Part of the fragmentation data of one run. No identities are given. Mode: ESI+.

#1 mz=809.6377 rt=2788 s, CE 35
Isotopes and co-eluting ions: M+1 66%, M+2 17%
```text
792.780 <62>
791.414 <67>
762.629 <100>
750.537 <20>
725.684 <41>
710.694 <22>
698.573 <54>
693.596 <49>
609.080 <35>
597.505 <80>
576.943 <13>
534.806 <31>
510.517 <29>
507.206 <59>
451.921 <62>
313.126 <17>
310.247 <19>
```

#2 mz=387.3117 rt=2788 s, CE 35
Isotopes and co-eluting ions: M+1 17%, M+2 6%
```text
175.869 <1>
151.085 <16>
136.994 <2>
135.087 <100>
133.089 <12>
119.055 <13>
115.095 <1>
```

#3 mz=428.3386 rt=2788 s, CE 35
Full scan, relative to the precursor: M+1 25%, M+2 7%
```text
413.097 <1>
411.293 <9>
410.669 <2>
405.859 <6>
404.957 <10>
404.289 <2>
393.239 <1>
388.319 <18>
387.283 <16>
385.174 <2>
383.253 <6>
381.459 <2>
379.049 <1>
366.083 <1>
358.297 <10>
341.075 <100>
309.161 <2>
295.209 <1>
292.956 <1>
279.263 <2>
```

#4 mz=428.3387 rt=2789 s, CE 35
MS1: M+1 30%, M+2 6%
```text
411.165 <2>
410.230 <2>
409.173 <1>
404.715 <46>
403.961 <8>
403.200 <3>
387.232 <100>
341.038 <9>
```

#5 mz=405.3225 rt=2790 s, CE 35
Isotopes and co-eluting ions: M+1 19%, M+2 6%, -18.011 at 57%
```text
396.290 <15>
389.166 <2>
388.334 <45>
387.213 <100>
376.360 <4>
374.110 <7>
369.006 <2>
363.286 <2>
360.687 <2>
359.997 <2>
356.000 <2>
347.370 <6>
345.389 <13>
342.022 <9>
341.117 <2>
336.393 <3>
335.171 <2>
329.917 <2>
327.325 <2>
324.317 <2>
316.925 <3>
309.096 <1>
307.993 <3>
279.899 <2>
266.948 <1>
262.306 <1>
259.010 <5>
251.113 <2>
243.097 <2>
237.189 <4>
207.068 <4>
169.978 <2>
155.115 <3>
153.193 <3>
137.088 <2>
131.088 <2>
```

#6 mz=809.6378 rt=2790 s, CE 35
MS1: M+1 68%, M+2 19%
```text
795.666 <41>
793.222 <100>
779.348 <42>
766.661 <10>
743.086 <58>
729.728 <40>
703.810 <17>
617.760 <26>
549.495 <18>
538.525 <28>
533.171 <9>
524.177 <54>
514.520 <15>
486.450 <34>
481.146 <12>
459.140 <28>
313.207 <22>
```

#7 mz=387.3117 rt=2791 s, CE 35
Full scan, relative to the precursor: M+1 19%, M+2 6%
```text
175.884 <1>
151.079 <15>
137.134 <3>
135.054 <100>
133.146 <13>
119.060 <13>
```

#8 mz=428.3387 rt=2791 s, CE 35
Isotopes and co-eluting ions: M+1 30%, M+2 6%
```text
411.451 <11>
410.776 <4>
404.716 <6>
403.962 <1>
388.370 <26>
387.271 <22>
383.427 <5>
381.312 <3>
371.325 <2>
365.408 <1>
357.199 <2>
346.279 <2>
341.080 <100>
261.185 <1>
135.130 <1>
```

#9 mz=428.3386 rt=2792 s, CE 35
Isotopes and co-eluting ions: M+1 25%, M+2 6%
```text
411.174 <2>
409.428 <2>
404.784 <48>
403.976 <10>
403.057 <2>
387.179 <100>
358.415 <1>
341.136 <8>
```

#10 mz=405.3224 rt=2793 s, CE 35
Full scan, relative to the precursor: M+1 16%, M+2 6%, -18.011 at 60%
```text
395.953 <8>
389.123 <8>
388.248 <20>
387.345 <100>
377.443 <4>
374.380 <12>
369.421 <8>
361.295 <3>
360.225 <1>
356.143 <17>
349.133 <1>
348.414 <5>
347.385 <3>
342.278 <7>
338.111 <10>
331.008 <5>
309.092 <3>
293.012 <3>
284.250 <2>
270.195 <3>
260.054 <4>
253.106 <5>
251.179 <2>
239.250 <2>
181.059 <5>
177.164 <2>
155.059 <6>
152.849 <6>
149.071 <1>
135.109 <1>
```

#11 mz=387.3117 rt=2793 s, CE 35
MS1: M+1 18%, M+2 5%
```text
151.057 <16>
137.059 <2>
135.034 <100>
133.082 <13>
119.093 <13>
115.153 <1>
```

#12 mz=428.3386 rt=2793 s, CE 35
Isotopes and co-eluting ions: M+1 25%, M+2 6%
```text
411.828 <3>
411.186 <8>
406.071 <8>
405.136 <6>
404.308 <9>
397.679 <2>
394.416 <2>
393.135 <1>
388.284 <34>
387.372 <23>
383.271 <6>
381.252 <4>
380.082 <3>
369.191 <1>
366.441 <1>
365.254 <1>
359.157 <1>
357.901 <2>
343.197 <2>
341.137 <100>
337.172 <1>
281.138 <1>
272.327 <1>
271.266 <2>
243.221 <2>
206.970 <1>
203.111 <1>
```

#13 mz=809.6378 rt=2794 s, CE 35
```text
794.734 <29>
793.176 <25>
775.400 <100>
772.921 <19>
765.301 <34>
734.120 <4>
733.152 <25>
725.624 <19>
713.505 <24>
709.334 <18>
699.474 <21>
695.617 <27>
675.571 <35>
602.496 <12>
600.670 <22>
559.416 <18>
557.361 <8>
549.552 <26>
500.661 <7>
455.338 <24>
447.020 <8>
411.411 <45>
360.264 <19>
296.115 <16>
```

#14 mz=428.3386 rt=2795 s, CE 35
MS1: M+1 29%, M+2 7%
```text
411.304 <1>
410.286 <1>
409.208 <1>
404.694 <49>
403.684 <4>
402.887 <1>
387.183 <100>
341.045 <8>
```

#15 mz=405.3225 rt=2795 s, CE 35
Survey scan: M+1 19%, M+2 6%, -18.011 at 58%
```text
389.470 <4>
388.309 <55>
387.236 <100>
373.220 <1>
364.965 <2>
364.107 <5>
360.190 <4>
359.202 <8>
343.264 <1>
342.360 <4>
341.195 <2>
334.221 <4>
332.392 <2>
329.251 <5>
327.065 <7>
280.291 <2>
279.231 <5>
274.943 <3>
260.996 <3>
258.042 <11>
241.060 <4>
238.248 <2>
211.198 <1>
209.150 <6>
205.021 <4>
203.154 <4>
201.101 <3>
193.055 <2>
183.227 <5>
167.173 <3>
160.208 <2>
155.151 <5>
134.913 <3>
```

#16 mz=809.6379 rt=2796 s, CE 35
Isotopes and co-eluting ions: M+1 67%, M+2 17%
```text
793.027 <100>
773.025 <44>
769.359 <14>
750.307 <33>
747.433 <41>
729.648 <9>
714.922 <15>
698.028 <13>
691.411 <86>
680.295 <51>
617.200 <23>
539.382 <30>
514.203 <49>
352.176 <9>
313.256 <79>
294.138 <26>
```

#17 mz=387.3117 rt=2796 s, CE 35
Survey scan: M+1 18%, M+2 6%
```text
151.110 <15>
137.119 <2>
135.047 <100>
133.082 <14>
119.064 <13>
115.122 <1>
```

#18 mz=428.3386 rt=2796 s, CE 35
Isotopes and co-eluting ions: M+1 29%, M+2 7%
```text
411.403 <15>
410.501 <4>
405.698 <7>
404.674 <7>
403.777 <2>
393.250 <2>
388.336 <19>
387.441 <12>
385.283 <3>
384.215 <1>
383.446 <4>
381.165 <1>
369.216 <1>
358.407 <7>
341.147 <100>
331.110 <1>
325.234 <1>
298.944 <2>
283.150 <1>
269.180 <1>
255.028 <2>
```

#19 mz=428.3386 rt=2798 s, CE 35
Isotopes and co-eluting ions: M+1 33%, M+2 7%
```text
411.150 <1>
404.769 <45>
404.072 <12>
403.037 <2>
387.208 <100>
341.093 <6>
```

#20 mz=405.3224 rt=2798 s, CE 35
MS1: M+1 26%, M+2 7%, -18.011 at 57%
```text
403.756 <25>
389.371 <11>
388.225 <35>
387.221 <100>
383.686 <14>
377.402 <22>
374.022 <35>
359.674 <8>
356.171 <4>
347.368 <31>
342.181 <28>
335.334 <4>
334.060 <19>
333.256 <5>
331.314 <5>
318.168 <4>
309.287 <5>
299.843 <6>
295.197 <6>
290.928 <12>
282.319 <5>
267.221 <10>
256.187 <3>
255.137 <14>
254.278 <15>
251.127 <6>
233.143 <16>
219.946 <25>
212.915 <5>
195.184 <5>
192.898 <5>
191.162 <10>
183.147 <6>
177.149 <13>
136.984 <23>
```

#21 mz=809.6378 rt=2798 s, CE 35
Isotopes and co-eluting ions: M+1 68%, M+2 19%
```text
792.750 <100>
791.888 <79>
775.608 <24>
765.280 <71>
763.877 <40>
743.364 <44>
697.957 <30>
668.170 <63>
601.768 <47>
549.276 <30>
531.536 <56>
520.422 <69>
510.409 <13>
497.663 <49>
486.482 <13>
483.757 <32>
473.263 <11>
424.391 <29>
373.103 <14>
358.345 <18>
340.400 <38>
```

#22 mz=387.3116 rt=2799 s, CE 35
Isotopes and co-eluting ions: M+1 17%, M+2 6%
```text
151.051 <16>
137.090 <2>
135.083 <100>
133.050 <12>
119.129 <13>
115.151 <1>
```

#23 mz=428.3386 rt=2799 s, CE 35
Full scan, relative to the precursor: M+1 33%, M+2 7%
```text
420.511 <2>
413.058 <3>
412.150 <6>
411.272 <19>
405.756 <11>
404.680 <5>
401.274 <3>
397.441 <4>
388.252 <22>
387.413 <19>
383.225 <6>
379.967 <1>
371.101 <1>
365.852 <2>
358.971 <4>
358.342 <16>
355.303 <2>
341.104 <100>
313.255 <2>
305.358 <1>
216.147 <1>
```

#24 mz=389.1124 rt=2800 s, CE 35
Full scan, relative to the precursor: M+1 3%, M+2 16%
```text
370.893 <5>
296.984 <25>
223.199 <1>
166.854 <2>
153.108 <1>
152.101 <2>
151.040 <14>
149.123 <3>
137.144 <8>
136.056 <15>
135.060 <100>
133.058 <13>
120.095 <2>
119.034 <14>
115.065 <2>
```

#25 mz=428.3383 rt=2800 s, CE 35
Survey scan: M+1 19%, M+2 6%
```text
420.309 <2>
411.304 <5>
410.217 <12>
404.689 <52>
403.886 <8>
402.741 <1>
387.210 <100>
382.243 <5>
381.093 <2>
364.111 <1>
346.893 <2>
344.219 <3>
340.999 <1>
333.139 <1>
330.182 <1>
327.090 <2>
315.154 <3>
277.307 <1>
221.119 <1>
197.187 <2>
```

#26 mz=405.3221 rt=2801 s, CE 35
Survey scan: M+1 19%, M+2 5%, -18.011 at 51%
```text
388.345 <24>
387.371 <100>
386.296 <9>
377.288 <4>
363.774 <3>
356.014 <16>
345.202 <9>
341.323 <1>
338.058 <11>
329.404 <1>
327.300 <5>
321.963 <2>
320.997 <6>
319.374 <3>
309.351 <7>
305.305 <1>
303.203 <2>
295.882 <9>
293.136 <5>
283.272 <1>
279.349 <4>
273.188 <13>
265.105 <2>
258.227 <5>
248.081 <4>
241.889 <6>
235.117 <2>
222.033 <3>
220.238 <1>
209.199 <5>
196.195 <2>
154.064 <3>
153.187 <2>
135.952 <2>
123.154 <9>
```

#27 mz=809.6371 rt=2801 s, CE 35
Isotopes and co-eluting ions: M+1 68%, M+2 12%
```text
795.368 <21>
793.873 <21>
792.607 <59>
791.927 <87>
773.943 <47>
743.509 <77>
711.651 <18>
690.022 <57>
602.040 <51>
571.100 <31>
564.809 <100>
482.977 <21>
462.177 <96>
433.403 <34>
399.425 <20>
379.252 <43>
348.389 <56>
311.085 <14>
296.256 <60>
```

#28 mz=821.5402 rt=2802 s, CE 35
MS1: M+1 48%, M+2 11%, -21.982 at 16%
```text
696.405 <11>
695.484 <44>
569.272 <1>
550.544 <12>
549.346 <65>
496.371 <12>
495.317 <100>
433.337 <3>
423.232 <3>
369.415 <2>
368.736 <2>
367.455 <2>
327.312 <4>
```

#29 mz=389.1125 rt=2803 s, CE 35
```text
370.925 <3>
296.937 <15>
153.112 <1>
152.047 <2>
151.012 <14>
149.119 <2>
137.064 <8>
136.101 <13>
135.037 <100>
133.083 <12>
120.116 <2>
119.078 <12>
115.088 <1>
```

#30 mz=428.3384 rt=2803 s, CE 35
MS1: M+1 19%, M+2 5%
```text
412.255 <6>
410.678 <6>
397.030 <3>
393.079 <1>
387.221 <100>
379.266 <1>
368.245 <1>
365.241 <5>
303.056 <2>
277.284 <1>
225.895 <2>
```

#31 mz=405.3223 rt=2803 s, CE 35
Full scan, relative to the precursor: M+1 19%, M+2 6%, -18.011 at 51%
```text
396.069 <9>
388.336 <94>
387.256 <100>
374.268 <6>
364.252 <20>
361.282 <3>
359.342 <6>
353.149 <6>
347.401 <3>
344.895 <22>
342.315 <13>
338.122 <3>
334.994 <4>
328.246 <6>
327.170 <13>
323.873 <5>
319.112 <6>
316.688 <4>
302.149 <6>
298.929 <4>
286.241 <2>
267.312 <4>
265.985 <3>
265.013 <4>
257.974 <10>
247.148 <9>
245.968 <3>
238.986 <5>
218.997 <4>
203.222 <7>
199.162 <4>
171.062 <2>
167.133 <8>
155.195 <14>
```

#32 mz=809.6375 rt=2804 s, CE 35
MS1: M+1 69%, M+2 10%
```text
792.379 <95>
752.492 <27>
747.298 <23>
743.031 <48>
726.326 <14>
722.586 <41>
704.617 <26>
620.657 <50>
548.388 <66>
511.199 <48>
487.356 <100>
458.794 <28>
431.520 <23>
414.878 <69>
397.361 <90>
375.312 <71>
277.276 <74>
```

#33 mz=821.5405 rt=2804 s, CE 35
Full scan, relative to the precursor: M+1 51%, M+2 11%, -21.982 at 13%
```text
696.474 <9>
695.391 <45>
550.420 <9>
549.333 <59>
496.348 <16>
495.316 <100>
433.474 <4>
423.233 <2>
369.115 <3>
367.268 <2>
349.335 <2>
```

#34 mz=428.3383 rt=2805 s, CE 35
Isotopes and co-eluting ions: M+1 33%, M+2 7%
```text
409.137 <1>
404.787 <50>
403.967 <9>
403.286 <3>
387.203 <100>
341.090 <7>
```

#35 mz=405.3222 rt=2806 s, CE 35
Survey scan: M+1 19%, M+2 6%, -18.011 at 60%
```text
403.786 <2>
397.223 <3>
396.215 <4>
388.279 <38>
387.263 <100>
363.354 <6>
359.299 <17>
356.035 <11>
345.364 <7>
341.918 <9>
340.335 <1>
329.365 <2>
328.273 <4>
313.198 <3>
305.183 <2>
286.258 <1>
283.141 <2>
279.157 <5>
277.047 <6>
274.918 <3>
265.218 <5>
260.739 <9>
258.301 <1>
245.159 <2>
237.150 <3>
234.149 <5>
223.240 <5>
195.030 <1>
169.082 <4>
166.179 <2>
155.121 <3>
149.182 <4>
```

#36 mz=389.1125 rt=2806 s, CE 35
```text
372.260 <1>
371.307 <1>
370.391 <1>
297.152 <2>
153.092 <4>
152.023 <12>
151.018 <16>
138.089 <2>
137.073 <28>
136.097 <69>
135.045 <100>
134.102 <8>
133.100 <11>
121.020 <3>
120.081 <8>
119.058 <12>
116.120 <1>
115.039 <1>
```

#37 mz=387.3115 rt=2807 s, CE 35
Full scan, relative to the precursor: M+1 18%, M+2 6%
```text
175.894 <1>
151.136 <15>
137.156 <2>
135.084 <100>
133.079 <12>
119.074 <13>
115.097 <2>
```

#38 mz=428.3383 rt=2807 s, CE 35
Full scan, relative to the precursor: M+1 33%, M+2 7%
```text
412.162 <1>
411.220 <13>
407.904 <1>
404.416 <9>
401.201 <2>
388.209 <21>
387.311 <11>
385.135 <2>
383.237 <4>
382.146 <1>
381.203 <2>
359.360 <1>
357.786 <4>
341.143 <100>
329.070 <1>
255.004 <2>
```

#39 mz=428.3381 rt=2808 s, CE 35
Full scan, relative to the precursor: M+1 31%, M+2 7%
```text
411.029 <2>
409.324 <2>
404.734 <46>
403.976 <10>
402.783 <1>
387.214 <100>
341.113 <9>
```

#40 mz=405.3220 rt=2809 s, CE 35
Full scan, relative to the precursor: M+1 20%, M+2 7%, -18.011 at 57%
```text
388.185 <47>
387.271 <100>
385.207 <10>
377.109 <6>
373.996 <1>
369.196 <4>
359.194 <12>
356.078 <7>
347.091 <8>
345.268 <2>
341.408 <23>
329.174 <17>
326.164 <4>
324.016 <6>
322.217 <2>
321.029 <5>
314.890 <3>
278.769 <7>
264.008 <8>
232.094 <9>
219.247 <3>
206.150 <7>
186.972 <7>
182.994 <3>
176.894 <3>
171.912 <2>
163.065 <3>
155.091 <15>
136.904 <3>
```

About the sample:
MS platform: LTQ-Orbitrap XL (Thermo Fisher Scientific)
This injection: a blank or control run
Dataset: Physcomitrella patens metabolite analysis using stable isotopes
